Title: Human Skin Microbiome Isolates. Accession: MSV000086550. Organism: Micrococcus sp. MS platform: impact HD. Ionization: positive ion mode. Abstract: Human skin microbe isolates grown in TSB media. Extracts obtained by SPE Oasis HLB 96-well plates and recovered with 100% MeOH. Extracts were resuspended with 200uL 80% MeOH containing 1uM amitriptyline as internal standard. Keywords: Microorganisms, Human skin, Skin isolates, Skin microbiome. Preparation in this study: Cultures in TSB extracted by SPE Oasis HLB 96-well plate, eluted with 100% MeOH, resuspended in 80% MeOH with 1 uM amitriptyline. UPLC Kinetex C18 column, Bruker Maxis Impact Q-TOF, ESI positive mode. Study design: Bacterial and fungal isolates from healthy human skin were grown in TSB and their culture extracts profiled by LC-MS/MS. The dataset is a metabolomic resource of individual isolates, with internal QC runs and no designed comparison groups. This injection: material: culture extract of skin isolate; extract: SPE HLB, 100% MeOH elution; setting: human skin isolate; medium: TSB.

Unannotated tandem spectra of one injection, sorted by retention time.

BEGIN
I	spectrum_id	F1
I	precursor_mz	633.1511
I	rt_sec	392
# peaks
mass=73.014;height=15
mass=149.019;height=18
mass=167.034;height=16
mass=184.873;height=14
mass=194.985;height=22
mass=223.049;height=15
mass=224.049;height=26
mass=225.037;height=40
mass=226.030;height=21
mass=286.995;height=29
mass=299.046;height=28
mass=300.054;height=27
mass=301.052;height=25
mass=355.059;height=27
mass=356.065;height=43
mass=357.061;height=80
mass=358.055;height=33
mass=359.016;height=25
mass=361.017;height=19
mass=371.094;height=18
mass=373.088;height=18
mass=633.149;height=1000
END

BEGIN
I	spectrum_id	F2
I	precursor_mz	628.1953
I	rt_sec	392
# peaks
mass=73.014;height=78
mass=91.027;height=34
mass=167.032;height=81
mass=223.047;height=479
mass=224.047;height=79
mass=225.028;height=271
mass=227.021;height=36
mass=266.984;height=125
mass=281.037;height=104
mass=284.997;height=379
mass=286.000;height=78
mass=286.996;height=38
mass=297.070;height=38
mass=299.050;height=460
mass=300.050;height=130
mass=301.045;height=101
mass=303.005;height=41
mass=339.033;height=39
mass=341.008;height=38
mass=355.062;height=1000
mass=356.062;height=251
mass=357.059;height=203
mass=358.057;height=75
mass=359.020;height=193
mass=360.019;height=142
mass=361.020;height=41
mass=371.092;height=306
mass=372.093;height=67
mass=373.073;height=62
mass=429.082;height=83
mass=431.087;height=60
mass=445.114;height=41
mass=625.039;height=113
mass=625.275;height=67
mass=626.058;height=34
mass=626.284;height=38
END

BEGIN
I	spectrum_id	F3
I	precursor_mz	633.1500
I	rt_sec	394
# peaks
mass=147.043;height=8
mass=167.036;height=15
mass=194.982;height=11
mass=223.048;height=28
mass=224.049;height=14
mass=225.029;height=29
mass=225.045;height=31
mass=226.030;height=15
mass=227.020;height=12
mass=228.025;height=7
mass=266.986;height=7
mass=283.035;height=9
mass=284.999;height=35
mass=286.001;height=30
mass=286.994;height=20
mass=299.050;height=36
mass=300.049;height=41
mass=301.047;height=30
mass=302.047;height=9
mass=303.006;height=8
mass=355.062;height=46
mass=356.061;height=40
mass=357.058;height=96
mass=358.061;height=32
mass=359.024;height=19
mass=359.062;height=8
mass=360.017;height=15
mass=361.017;height=18
mass=363.015;height=6
mass=371.089;height=13
mass=373.092;height=15
mass=420.990;height=7
mass=431.079;height=14
mass=432.077;height=10
mass=630.464;height=9
mass=633.151;height=1000
END

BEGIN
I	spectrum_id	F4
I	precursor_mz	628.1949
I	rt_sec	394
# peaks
mass=73.013;height=92
mass=91.027;height=48
mass=149.021;height=117
mass=167.034;height=108
mass=223.047;height=699
mass=224.049;height=114
mass=225.027;height=341
mass=226.030;height=55
mass=227.023;height=35
mass=266.987;height=115
mass=267.986;height=45
mass=281.039;height=138
mass=282.041;height=46
mass=284.996;height=520
mass=285.999;height=126
mass=286.990;height=67
mass=299.051;height=590
mass=300.050;height=155
mass=301.047;height=61
mass=302.047;height=39
mass=303.008;height=59
mass=341.009;height=81
mass=342.005;height=49
mass=355.061;height=1000
mass=356.062;height=382
mass=357.062;height=146
mass=358.061;height=55
mass=359.018;height=250
mass=360.022;height=104
mass=361.018;height=59
mass=371.090;height=187
mass=372.093;height=67
mass=373.073;height=76
mass=429.085;height=78
mass=430.083;height=44
mass=625.040;height=59
END

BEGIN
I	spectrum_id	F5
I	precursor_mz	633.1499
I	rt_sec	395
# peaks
mass=73.015;height=8
mass=137.038;height=7
mass=149.113;height=7
mass=167.036;height=7
mass=184.870;height=7
mass=194.983;height=10
mass=223.048;height=45
mass=224.046;height=28
mass=225.032;height=35
mass=226.032;height=13
mass=227.022;height=14
mass=268.986;height=7
mass=281.034;height=9
mass=282.041;height=8
mass=283.034;height=14
mass=284.998;height=46
mass=285.996;height=10
mass=286.997;height=44
mass=297.069;height=7
mass=299.048;height=37
mass=300.048;height=30
mass=301.048;height=59
mass=304.004;height=8
mass=355.059;height=56
mass=356.061;height=58
mass=357.057;height=96
mass=358.063;height=18
mass=359.020;height=18
mass=359.061;height=8
mass=361.016;height=27
mass=371.092;height=10
mass=372.093;height=15
mass=373.088;height=17
mass=429.090;height=7
mass=431.088;height=18
mass=633.150;height=1000
END

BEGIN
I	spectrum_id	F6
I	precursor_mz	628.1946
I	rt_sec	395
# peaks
mass=73.013;height=44
mass=149.021;height=103
mass=167.033;height=112
mass=207.013;height=64
mass=223.047;height=424
mass=224.046;height=158
mass=225.027;height=312
mass=226.026;height=98
mass=239.085;height=36
mass=266.984;height=157
mass=281.038;height=208
mass=282.038;height=43
mass=283.020;height=37
mass=283.255;height=37
mass=284.998;height=464
mass=285.998;height=107
mass=286.996;height=85
mass=297.070;height=82
mass=299.050;height=458
mass=300.051;height=172
mass=301.045;height=55
mass=303.007;height=69
mass=341.013;height=76
mass=355.061;height=1000
mass=356.062;height=317
mass=357.060;height=181
mass=359.019;height=285
mass=360.020;height=135
mass=361.011;height=35
mass=371.096;height=279
mass=372.098;height=66
mass=373.083;height=49
mass=429.086;height=110
mass=430.087;height=37
mass=625.035;height=138
mass=625.281;height=55
END

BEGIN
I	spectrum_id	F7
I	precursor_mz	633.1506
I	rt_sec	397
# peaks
mass=227.022;height=48
mass=285.993;height=57
mass=286.988;height=49
mass=300.059;height=48
mass=355.060;height=51
mass=356.059;height=46
mass=357.058;height=122
mass=431.072;height=48
mass=631.555;height=52
mass=633.149;height=1000
END

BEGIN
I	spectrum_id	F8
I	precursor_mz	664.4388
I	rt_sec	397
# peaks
mass=109.075;height=39
mass=123.090;height=27
mass=136.036;height=32
mass=137.107;height=25
mass=145.026;height=76
mass=351.293;height=32
mass=369.252;height=28
mass=369.303;height=34
mass=381.091;height=33
mass=495.438;height=46
mass=497.267;height=29
mass=523.471;height=60
mass=551.327;height=35
mass=607.388;height=45
mass=622.033;height=25
mass=662.444;height=27
mass=662.496;height=29
mass=664.436;height=1000
END

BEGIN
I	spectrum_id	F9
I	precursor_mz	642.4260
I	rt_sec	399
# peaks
mass=166.069;height=56
mass=184.869;height=37
mass=255.217;height=56
mass=283.250;height=147
mass=284.256;height=44
mass=311.284;height=75
mass=640.591;height=50
mass=642.424;height=1000
END

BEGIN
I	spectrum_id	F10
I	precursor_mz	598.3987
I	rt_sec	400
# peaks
mass=133.065;height=14
mass=144.056;height=13
mass=166.069;height=37
mass=210.096;height=13
mass=283.252;height=20
mass=311.289;height=19
mass=312.311;height=15
mass=340.339;height=16
mass=595.269;height=13
mass=595.299;height=18
mass=595.373;height=17
mass=595.460;height=14
mass=596.595;height=82
mass=598.398;height=1000
END

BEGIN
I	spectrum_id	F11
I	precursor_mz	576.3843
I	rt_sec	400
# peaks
mass=123.018;height=17
mass=133.061;height=16
mass=144.052;height=19
mass=232.114;height=13
mass=437.183;height=13
mass=573.448;height=21
mass=576.383;height=1000
END

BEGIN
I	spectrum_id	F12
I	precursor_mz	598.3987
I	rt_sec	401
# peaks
mass=177.094;height=21
mass=211.070;height=24
mass=283.250;height=33
mass=312.313;height=31
mass=558.010;height=22
mass=595.283;height=27
mass=596.389;height=23
mass=596.597;height=79
mass=598.398;height=1000
END

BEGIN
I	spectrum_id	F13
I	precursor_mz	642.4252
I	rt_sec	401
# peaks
mass=255.218;height=80
mass=283.250;height=285
mass=284.259;height=55
mass=311.287;height=73
mass=640.579;height=134
mass=642.424;height=1000
END

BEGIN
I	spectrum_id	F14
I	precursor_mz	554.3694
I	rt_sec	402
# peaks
mass=85.070;height=29
mass=229.136;height=63
mass=296.319;height=27
mass=299.050;height=25
mass=355.059;height=34
mass=550.628;height=26
mass=551.385;height=24
mass=551.633;height=198
mass=552.345;height=21
mass=552.383;height=31
mass=552.557;height=23
mass=552.609;height=113
mass=554.369;height=1000
END

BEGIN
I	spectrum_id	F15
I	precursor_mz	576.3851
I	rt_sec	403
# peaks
mass=188.084;height=29
mass=573.379;height=28
mass=573.421;height=28
mass=576.384;height=1000
END

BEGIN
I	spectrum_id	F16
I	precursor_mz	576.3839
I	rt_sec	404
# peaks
mass=89.027;height=25
mass=105.039;height=23
mass=144.053;height=34
mass=166.068;height=39
mass=576.382;height=1000
END

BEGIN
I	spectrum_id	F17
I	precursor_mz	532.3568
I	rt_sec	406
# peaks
mass=80.916;height=52
mass=184.869;height=54
mass=197.093;height=45
mass=361.185;height=56
mass=495.302;height=80
mass=529.405;height=43
mass=532.357;height=1000
END

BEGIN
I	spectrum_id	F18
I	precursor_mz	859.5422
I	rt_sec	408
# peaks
mass=184.051;height=21
mass=857.195;height=31
mass=857.591;height=16
mass=859.543;height=1000
END

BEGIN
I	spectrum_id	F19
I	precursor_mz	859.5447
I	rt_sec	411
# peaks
mass=856.220;height=18
mass=856.607;height=17
mass=857.197;height=42
mass=859.542;height=1000
END

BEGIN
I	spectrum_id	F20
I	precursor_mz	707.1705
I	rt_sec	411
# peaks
mass=167.035;height=17
mass=169.032;height=18
mass=194.982;height=30
mass=223.044;height=50
mass=224.046;height=25
mass=225.032;height=53
mass=239.079;height=15
mass=251.108;height=13
mass=266.979;height=16
mass=268.984;height=13
mass=284.998;height=23
mass=285.998;height=21
mass=286.995;height=20
mass=297.066;height=15
mass=299.050;height=44
mass=300.050;height=34
mass=301.049;height=62
mass=302.045;height=18
mass=343.010;height=15
mass=355.062;height=72
mass=356.068;height=48
mass=357.061;height=61
mass=358.055;height=19
mass=359.019;height=41
mass=360.019;height=37
mass=361.013;height=46
mass=371.096;height=17
mass=373.095;height=24
mass=431.081;height=26
mass=432.085;height=16
mass=447.112;height=22
mass=551.325;height=23
mass=607.388;height=19
mass=658.508;height=13
mass=705.476;height=20
mass=707.171;height=1000
END

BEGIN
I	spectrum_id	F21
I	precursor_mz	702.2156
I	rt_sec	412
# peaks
mass=149.020;height=56
mass=167.033;height=136
mass=184.054;height=56
mass=194.984;height=118
mass=223.048;height=481
mass=224.047;height=86
mass=225.026;height=238
mass=226.026;height=60
mass=266.985;height=98
mass=268.964;height=73
mass=281.041;height=102
mass=282.036;height=77
mass=284.998;height=406
mass=285.999;height=71
mass=286.997;height=77
mass=297.069;height=144
mass=299.050;height=649
mass=300.051;height=145
mass=301.047;height=157
mass=341.009;height=267
mass=343.000;height=84
mass=355.061;height=1000
mass=356.063;height=375
mass=357.058;height=311
mass=358.061;height=57
mass=359.019;height=658
mass=360.019;height=74
mass=361.018;height=114
mass=371.094;height=272
mass=372.095;height=126
mass=373.085;height=94
mass=429.082;height=335
mass=430.084;height=156
mass=431.078;height=76
mass=445.113;height=113
mass=447.110;height=54
END

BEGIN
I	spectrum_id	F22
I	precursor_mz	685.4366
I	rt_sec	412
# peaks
mass=149.021;height=45
mass=167.032;height=50
mass=223.048;height=114
mass=224.046;height=55
mass=281.038;height=33
mass=285.001;height=73
mass=286.993;height=32
mass=299.043;height=58
mass=341.008;height=68
mass=342.010;height=48
mass=355.059;height=177
mass=356.059;height=80
mass=357.053;height=32
mass=359.024;height=126
mass=360.018;height=41
mass=371.088;height=41
mass=429.087;height=48
mass=445.108;height=62
mass=682.594;height=30
mass=683.365;height=38
mass=685.440;height=1000
END

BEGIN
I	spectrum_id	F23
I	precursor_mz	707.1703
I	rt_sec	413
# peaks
mass=149.023;height=12
mass=167.032;height=16
mass=223.047;height=41
mass=224.048;height=10
mass=225.040;height=24
mass=226.032;height=11
mass=227.025;height=13
mass=266.988;height=8
mass=268.987;height=9
mass=281.040;height=19
mass=283.036;height=11
mass=284.998;height=29
mass=285.997;height=13
mass=286.994;height=24
mass=297.070;height=8
mass=299.052;height=35
mass=300.050;height=28
mass=301.048;height=28
mass=302.048;height=11
mass=341.011;height=8
mass=342.011;height=10
mass=355.061;height=66
mass=356.060;height=53
mass=357.058;height=101
mass=358.059;height=15
mass=359.022;height=33
mass=360.019;height=18
mass=361.019;height=49
mass=371.091;height=13
mass=372.094;height=11
mass=373.090;height=20
mass=374.083;height=12
mass=430.081;height=26
mass=431.082;height=20
mass=432.081;height=10
mass=707.171;height=1000
END

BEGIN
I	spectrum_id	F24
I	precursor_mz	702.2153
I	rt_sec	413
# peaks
mass=73.013;height=51
mass=149.022;height=65
mass=167.034;height=110
mass=168.037;height=29
mass=194.986;height=37
mass=207.013;height=30
mass=223.047;height=446
mass=224.047;height=116
mass=225.026;height=162
mass=226.032;height=34
mass=266.986;height=65
mass=281.038;height=92
mass=282.042;height=42
mass=284.997;height=287
mass=285.997;height=73
mass=297.072;height=109
mass=298.069;height=44
mass=299.051;height=423
mass=300.053;height=142
mass=301.046;height=41
mass=341.005;height=144
mass=342.009;height=47
mass=355.060;height=1000
mass=356.060;height=383
mass=357.061;height=245
mass=358.062;height=61
mass=359.021;height=492
mass=360.021;height=139
mass=361.019;height=115
mass=371.094;height=229
mass=372.092;height=76
mass=373.085;height=63
mass=429.084;height=202
mass=430.084;height=125
mass=431.084;height=43
mass=445.115;height=63
END

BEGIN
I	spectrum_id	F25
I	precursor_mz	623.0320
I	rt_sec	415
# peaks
mass=269.923;height=46
mass=287.936;height=47
mass=289.932;height=63
mass=290.916;height=43
mass=291.926;height=39
mass=311.936;height=46
mass=331.944;height=114
mass=351.952;height=85
mass=353.949;height=52
mass=393.963;height=243
mass=395.958;height=39
mass=413.971;height=136
mass=415.966;height=149
mass=455.981;height=202
mass=457.979;height=55
mass=475.991;height=240
mass=477.986;height=390
mass=540.004;height=953
mass=541.008;height=84
mass=558.016;height=311
mass=623.032;height=1000
END

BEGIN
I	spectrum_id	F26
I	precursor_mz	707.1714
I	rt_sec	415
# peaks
mass=73.013;height=20
mass=149.023;height=13
mass=167.032;height=17
mass=194.985;height=11
mass=223.046;height=58
mass=224.048;height=18
mass=225.029;height=28
mass=226.028;height=13
mass=227.020;height=12
mass=268.981;height=9
mass=284.999;height=37
mass=285.999;height=20
mass=286.998;height=33
mass=299.051;height=68
mass=300.052;height=36
mass=301.047;height=46
mass=302.049;height=16
mass=355.060;height=57
mass=356.062;height=72
mass=357.058;height=104
mass=358.059;height=33
mass=359.021;height=32
mass=359.056;height=12
mass=360.021;height=31
mass=361.019;height=55
mass=362.017;height=14
mass=371.093;height=23
mass=372.090;height=19
mass=373.086;height=30
mass=374.094;height=13
mass=429.084;height=12
mass=430.079;height=15
mass=431.084;height=25
mass=607.388;height=19
mass=705.454;height=9
mass=707.171;height=1000
END

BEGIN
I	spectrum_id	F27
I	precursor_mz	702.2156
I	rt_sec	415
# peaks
mass=73.014;height=73
mass=91.027;height=57
mass=149.022;height=86
mass=167.033;height=86
mass=194.985;height=49
mass=207.013;height=41
mass=223.047;height=461
mass=224.048;height=88
mass=225.026;height=194
mass=226.028;height=38
mass=266.984;height=62
mass=281.038;height=113
mass=284.998;height=336
mass=285.995;height=66
mass=286.993;height=62
mass=297.071;height=96
mass=299.050;height=465
mass=300.052;height=120
mass=301.048;height=81
mass=341.007;height=149
mass=355.061;height=1000
mass=356.061;height=351
mass=357.058;height=192
mass=358.059;height=76
mass=359.019;height=419
mass=360.021;height=127
mass=361.019;height=93
mass=371.094;height=231
mass=372.094;height=115
mass=373.084;height=80
mass=374.084;height=34
mass=429.081;height=213
mass=430.086;height=112
mass=431.080;height=51
mass=445.116;height=55
mass=446.112;height=41
END

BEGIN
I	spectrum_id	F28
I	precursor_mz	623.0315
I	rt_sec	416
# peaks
mass=125.965;height=38
mass=269.923;height=48
mass=287.934;height=40
mass=289.931;height=67
mass=290.916;height=39
mass=291.926;height=39
mass=331.943;height=113
mass=351.951;height=83
mass=353.946;height=38
mass=393.964;height=212
mass=395.960;height=43
mass=413.971;height=152
mass=415.967;height=146
mass=455.983;height=187
mass=457.978;height=63
mass=475.990;height=249
mass=477.985;height=370
mass=540.004;height=936
mass=541.007;height=88
mass=558.015;height=305
mass=623.032;height=1000
END

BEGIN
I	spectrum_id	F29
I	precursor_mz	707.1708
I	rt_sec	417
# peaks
mass=73.013;height=20
mass=194.984;height=27
mass=197.059;height=16
mass=223.048;height=43
mass=224.049;height=23
mass=225.028;height=39
mass=227.025;height=35
mass=284.996;height=22
mass=285.998;height=22
mass=286.995;height=25
mass=299.049;height=43
mass=300.052;height=20
mass=301.046;height=24
mass=343.002;height=17
mass=355.061;height=62
mass=356.059;height=55
mass=357.060;height=103
mass=358.059;height=35
mass=359.019;height=35
mass=360.018;height=36
mass=361.017;height=43
mass=371.095;height=20
mass=431.078;height=16
mass=432.072;height=22
mass=495.263;height=52
mass=551.321;height=53
mass=552.329;height=25
mass=607.389;height=48
mass=608.398;height=25
mass=646.465;height=16
mass=663.450;height=24
mass=664.453;height=24
mass=705.380;height=21
mass=707.168;height=1000
END

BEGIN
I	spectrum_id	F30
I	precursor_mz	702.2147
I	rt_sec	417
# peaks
mass=149.020;height=99
mass=167.037;height=105
mass=194.983;height=193
mass=207.020;height=85
mass=223.046;height=409
mass=224.044;height=115
mass=225.027;height=202
mass=226.025;height=52
mass=266.984;height=86
mass=281.038;height=122
mass=284.996;height=207
mass=285.997;height=112
mass=286.993;height=85
mass=297.071;height=180
mass=299.051;height=657
mass=300.051;height=139
mass=301.046;height=113
mass=341.010;height=103
mass=355.061;height=1000
mass=356.063;height=351
mass=357.059;height=236
mass=359.023;height=574
mass=360.020;height=132
mass=361.018;height=143
mass=362.018;height=68
mass=371.093;height=249
mass=373.070;height=82
mass=379.239;height=52
mass=429.085;height=168
mass=430.087;height=57
mass=431.076;height=52
mass=509.459;height=66
mass=646.467;height=57
END
